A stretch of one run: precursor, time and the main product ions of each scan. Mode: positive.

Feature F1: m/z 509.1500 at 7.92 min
mz INTENSITY
250.9481 34
251.9560 34
252.9612 54
291.9760 56
292.9837 170
293.9892 72
305.9928 171
306.9980 28
320.0065 50
334.0229 110
348.0382 90
349.0416 24
390.0873 999
391.0903 212
392.0858 138
408.0998 27
445.1320 38
463.1461 21

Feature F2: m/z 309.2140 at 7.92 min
mz INTENSITY
67.0629 26
77.0434 103
128.0708 25
131.0884 39
135.0799 25
149.0714 26
169.1046 39
171.1193 44
180.0909 34
183.1218 34
185.1330 26
185.9578 43
192.8758 38
205.8690 28
207.1135 28
208.8845 45
209.8802 999
210.8807 162
211.0799 31
211.8771 84
227.8921 297
251.9104 55

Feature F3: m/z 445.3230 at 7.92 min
mz INTENSITY
91.0596 581
93.0756 633
95.0894 489
105.0753 973
107.0892 452
119.0901 446
129.0749 328
131.0917 507
133.1067 368
143.0909 621
145.1061 999
147.1235 315
155.0912 301
157.1058 532
159.1219 314
169.1082 372
171.1241 467
181.1083 300
183.1225 498
185.1393 418
195.1250 343
209.1401 340

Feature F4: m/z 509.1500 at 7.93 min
mz INTENSITY
86.1004 23
251.9571 38
252.9627 40
291.9756 38
292.9830 142
293.9908 85
294.9838 25
305.9923 142
320.0048 50
334.0245 120
335.0311 30
348.0384 66
390.0883 999
391.0912 168
392.0847 93
408.1031 24
445.1283 38

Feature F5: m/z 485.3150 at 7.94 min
mz INTENSITY
91.0586 414
92.0642 38
104.0659 26
105.0748 274
133.1065 999
134.1086 122
147.0856 49
426.0772 33

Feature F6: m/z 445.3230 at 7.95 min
mz INTENSITY
81.0737 315
91.0589 646
93.0748 675
95.0895 455
105.0745 999
107.0898 569
117.0755 441
119.0900 473
129.0743 359
131.0898 849
143.0910 635
145.1074 865
147.1220 340
157.1056 300
159.1239 561
169.1075 455
171.1253 409
173.1399 307
183.1216 557
185.1371 475
195.1235 354
197.1379 419

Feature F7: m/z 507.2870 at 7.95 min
mz INTENSITY
252.9631 23
291.9758 33
292.9832 101
293.9921 43
305.9929 97
307.0004 19
320.0098 20
334.0243 70
348.0382 69
390.0885 731
391.0904 96
445.1321 40
507.2865 999

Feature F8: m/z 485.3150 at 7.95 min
mz INTENSITY
79.0573 23
91.0589 367
92.0628 43
104.0648 39
105.0744 215
106.0783 27
133.1069 999
134.1095 80
147.0858 72
149.1043 26

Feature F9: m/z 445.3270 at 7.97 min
mz INTENSITY
79.0575 335
91.0585 668
93.0746 999
95.0894 383
105.0748 848
107.0893 399
117.0757 308
119.0919 595
131.0917 729
133.1073 492
143.0910 689
145.1091 836
147.1227 412
155.0910 559
157.1050 340
169.1072 725
171.1226 438
181.1073 443
183.1238 559
185.1380 421
197.1394 330
209.1409 326

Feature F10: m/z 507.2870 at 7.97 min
mz INTENSITY
251.9559 14
252.9630 32
291.9760 22
292.9812 87
293.9866 40
305.9942 102
306.9965 14
320.0069 29
334.0255 61
348.0403 42
349.0441 12
359.1937 16
390.0888 561
391.0917 78
392.0912 13
445.1257 26
507.2867 999

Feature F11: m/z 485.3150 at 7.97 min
mz INTENSITY
79.0578 26
91.0583 384
104.0668 25
105.0745 274
106.0778 25
109.0652 20
133.1064 999
134.1089 108
140.9696 20
147.0862 24

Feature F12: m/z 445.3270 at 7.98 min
mz INTENSITY
91.0574 482
93.0741 458
95.0891 318
105.0736 999
119.0911 496
131.0909 614
133.1064 262
143.0888 375
145.1073 782
155.0914 324
157.1072 414
159.1228 342
169.1069 362
171.1230 351
181.1081 300
183.1245 502
185.1387 386
195.1248 338
197.1387 320
207.1230 281
209.1411 313
211.1543 369

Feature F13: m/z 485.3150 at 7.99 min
mz INTENSITY
91.0592 364
92.0616 31
103.0558 26
104.0667 36
105.0739 390
106.0796 32
133.1063 999
134.1085 71
147.0879 46

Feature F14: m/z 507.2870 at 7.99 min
mz INTENSITY
160.1151 14
201.1266 17
252.9643 40
291.9755 56
292.9818 128
293.9897 43
305.9924 125
320.0072 21
334.0257 82
335.0255 21
348.0410 71
359.1957 18
390.0879 680
391.0907 104
392.0897 16
408.0975 14
445.1301 42
507.2878 999

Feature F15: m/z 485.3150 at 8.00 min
mz INTENSITY
91.0581 307
92.0607 36
104.0684 20
105.0744 365
117.0738 32
131.0901 39
133.1065 999
134.1106 69
149.1030 27
376.3685 23

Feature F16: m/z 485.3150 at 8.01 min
mz INTENSITY
91.0590 242
92.0620 24
93.0723 52
105.0732 221
106.0656 23
106.0761 30
133.1066 999
134.1094 70
147.0865 29

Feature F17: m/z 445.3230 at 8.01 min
mz INTENSITY
91.0582 550
93.0738 551
95.0902 393
105.0741 999
107.0893 328
117.0740 374
119.0905 479
129.0767 302
131.0900 559
133.1045 431
143.0909 725
145.1083 684
155.0925 296
157.1069 425
159.1227 282
169.1067 367
171.1250 418
181.1093 371
183.1235 658
195.1237 467
197.1392 276
209.1391 322

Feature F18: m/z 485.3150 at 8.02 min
mz INTENSITY
79.0593 30
86.1017 23
91.0579 343
92.0635 28
93.0721 48
94.0789 23
103.0538 36
104.0681 41
105.0751 296
106.8643 25
117.0729 63
121.1027 21
133.1058 999
134.1079 39
147.0860 49
148.0884 21
390.0882 48

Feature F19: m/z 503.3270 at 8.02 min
mz INTENSITY
83.0914 46
84.0463 111
86.0995 146
91.0570 70
93.0731 70
130.0638 45
133.1055 115
134.1643 47
143.1241 43
154.1670 41
170.1221 42
187.1472 65
201.1257 82
204.0574 43
227.1857 43
282.2411 61
380.1741 51
389.2570 103
459.3285 161
460.3422 66
485.3174 169
503.3312 999

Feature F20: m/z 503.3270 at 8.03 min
mz INTENSITY
130.0537 45
133.1049 41
172.1231 90
181.1626 53
185.1710 38
187.1534 45
200.1151 43
201.1268 98
216.2101 41
217.1518 60
306.0182 38
328.2257 45
363.2466 46
389.2585 100
440.1293 75
441.3273 226
442.3222 44
459.3310 218
460.3352 57
485.3149 322
486.3179 231
503.3255 999

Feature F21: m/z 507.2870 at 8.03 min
mz INTENSITY
84.0487 96
86.1021 139
104.0564 57
124.1131 54
172.1208 50
181.1675 46
201.1297 86
217.1439 113
250.9475 37
252.9689 70
282.2054 37
292.9849 125
293.9926 89
295.0706 44
305.9941 130
306.9976 39
334.0276 120
348.0335 68
390.0890 838
391.0878 154
445.1391 70
507.2852 999

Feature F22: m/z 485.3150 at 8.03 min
mz INTENSITY
77.0431 23
91.0585 83
93.0738 47
105.0745 184
106.0765 25
115.0541 65
131.0898 29
133.1067 999
134.1107 140
147.0852 48
178.9108 43
207.1291 27
247.1516 24
259.1583 31
409.3069 20

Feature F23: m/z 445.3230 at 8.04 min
mz INTENSITY
91.0576 799
93.0749 572
95.0889 456
105.0749 999
107.0909 348
117.0757 315
119.0904 799
129.0758 367
131.0908 641
133.1071 393
143.0900 632
145.1063 657
147.1229 310
155.0914 342
157.1092 307
159.1226 438
169.1073 425
171.1224 350
185.1384 363
195.1228 343
197.1397 301
223.1522 345

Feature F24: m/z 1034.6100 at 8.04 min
mz INTENSITY
383.2120 7
409.2363 23
481.2226 14
499.2347 11
594.3655 8
612.3269 31
613.3212 6
647.4062 17
718.4360 40
719.4475 9
725.4082 62
726.4059 19
727.4095 6
790.4220 71
791.4238 22
792.4233 7
808.4328 25
921.5213 40
922.5242 30
962.6227 12
1016.5883 7
1034.6099 999

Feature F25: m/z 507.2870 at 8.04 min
mz INTENSITY
84.0485 115
86.0996 145
102.0590 51
172.1185 89
181.1651 45
217.1416 70
250.9469 58
251.9603 66
252.9577 56
291.9761 85
292.9855 164
305.9932 201
306.9919 43
311.3044 83
320.0059 90
334.0289 70
348.0433 44
390.0853 620
391.0955 161
417.1290 41
463.1341 60
507.2867 999

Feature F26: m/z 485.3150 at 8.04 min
mz INTENSITY
91.0602 192
93.0746 39
103.0555 35
105.0747 250
106.0782 35
129.0743 62
133.1058 999
134.1101 107
147.0872 57
159.1180 33
161.0417 41
201.1133 44
201.1283 57
264.9847 36
299.9776 40
323.1917 34
388.1010 36
391.2552 32
409.3409 57
426.1384 60
470.0854 38
485.3193 38

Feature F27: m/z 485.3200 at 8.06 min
mz INTENSITY
81.0737 66
91.0586 379
103.0621 89
104.9602 63
105.0740 293
107.0498 90
112.9944 55
124.0844 55
133.1062 999
134.1082 160
150.1009 50
157.1083 80
171.0415 50
172.1288 46
192.0701 73
225.1743 41
307.2577 54
396.3007 55
440.1646 53
441.0820 46
441.3176 63
467.1370 43

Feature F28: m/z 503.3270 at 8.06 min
mz INTENSITY
84.0462 35
86.1024 75
91.0596 45
102.0602 44
118.0866 28
121.1028 39
185.1738 37
195.0856 32
197.1349 28
217.1458 98
236.2057 27
291.1711 27
377.2651 25
389.2611 129
441.3274 221
441.3900 31
459.3376 110
460.3374 32
462.3582 26
485.3186 238
486.3131 134
503.3291 999

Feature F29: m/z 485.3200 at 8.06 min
mz INTENSITY
91.0505 86
91.0620 408
92.0584 73
95.0889 91
103.0574 82
105.0745 262
117.0755 84
131.0925 240
133.1060 999
145.1059 104
149.1010 62
177.1151 62
182.0571 99
200.1128 55
206.1256 73
278.1474 84
308.7953 57
316.9838 62
340.2847 64
430.3039 102
458.1384 57
468.9265 68

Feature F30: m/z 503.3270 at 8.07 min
mz INTENSITY
127.0773 30
153.0332 54
169.1471 30
178.0754 27
273.1137 27
310.1969 31
342.2278 29
346.2298 42
348.1561 27
364.2348 34
368.8880 29
369.8214 38
374.2722 28
389.2509 109
427.8090 35
438.8650 59
441.3267 167
459.3389 125
460.3415 37
485.3134 240
486.3249 75
503.3258 999
